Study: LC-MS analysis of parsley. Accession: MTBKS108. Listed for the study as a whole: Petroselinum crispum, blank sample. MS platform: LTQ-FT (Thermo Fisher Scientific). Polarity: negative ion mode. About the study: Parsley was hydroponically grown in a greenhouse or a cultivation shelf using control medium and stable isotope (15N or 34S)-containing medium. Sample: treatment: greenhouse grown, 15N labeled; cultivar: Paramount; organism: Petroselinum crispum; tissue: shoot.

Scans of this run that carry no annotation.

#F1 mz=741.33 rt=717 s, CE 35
BEGIN PEAKS
399.03; 1.000
END PEAKS

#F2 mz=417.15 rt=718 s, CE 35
BEGIN PEAKS
131.15; 0.208
147.06; 0.076
149.17; 0.076
164.87; 0.139
179.16; 0.208
192.94; 0.051
209.46; 0.158
237.16; 0.050
245.26; 0.233
269.04; 1.000
305.16; 0.076
END PEAKS

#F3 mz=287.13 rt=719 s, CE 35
BEGIN PEAKS
129.02; 0.029
147.07; 1.000
148.00; 0.021
171.04; 0.034
184.96; 0.184
201.02; 0.065
251.20; 0.095
269.16; 0.064
END PEAKS

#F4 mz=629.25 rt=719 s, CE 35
BEGIN PEAKS
428.74; 1.000
END PEAKS

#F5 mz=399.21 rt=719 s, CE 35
BEGIN PEAKS
128.87; 0.129
147.12; 1.000
325.97; 0.126
340.32; 0.135
END PEAKS

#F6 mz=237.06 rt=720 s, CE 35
BEGIN PEAKS
86.88; 1.000
128.98; 0.337
146.75; 0.028
160.97; 0.041
200.87; 0.021
218.99; 0.305
221.20; 0.035
END PEAKS

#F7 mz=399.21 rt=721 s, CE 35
BEGIN PEAKS
147.09; 1.000
171.04; 0.041
195.12; 0.063
214.98; 0.031
325.21; 0.542
341.37; 0.050
END PEAKS

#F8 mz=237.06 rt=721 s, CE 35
BEGIN PEAKS
87.00; 1.000
96.96; 0.023
110.84; 0.023
129.00; 0.494
218.93; 0.336
END PEAKS

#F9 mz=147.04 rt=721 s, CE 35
BEGIN PEAKS
103.08; 0.054
110.97; 0.024
128.97; 1.000
END PEAKS

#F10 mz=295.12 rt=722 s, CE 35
BEGIN PEAKS
133.00; 0.026
162.91; 0.030
189.11; 0.020
204.83; 0.022
243.17; 1.000
244.98; 0.023
278.91; 0.030
295.50; 0.033
END PEAKS

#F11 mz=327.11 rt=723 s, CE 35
BEGIN PEAKS
113.03; 0.022
129.11; 0.055
146.96; 1.000
237.11; 0.024
309.09; 0.055
END PEAKS

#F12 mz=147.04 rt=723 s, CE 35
BEGIN PEAKS
103.03; 0.059
128.98; 1.000
END PEAKS
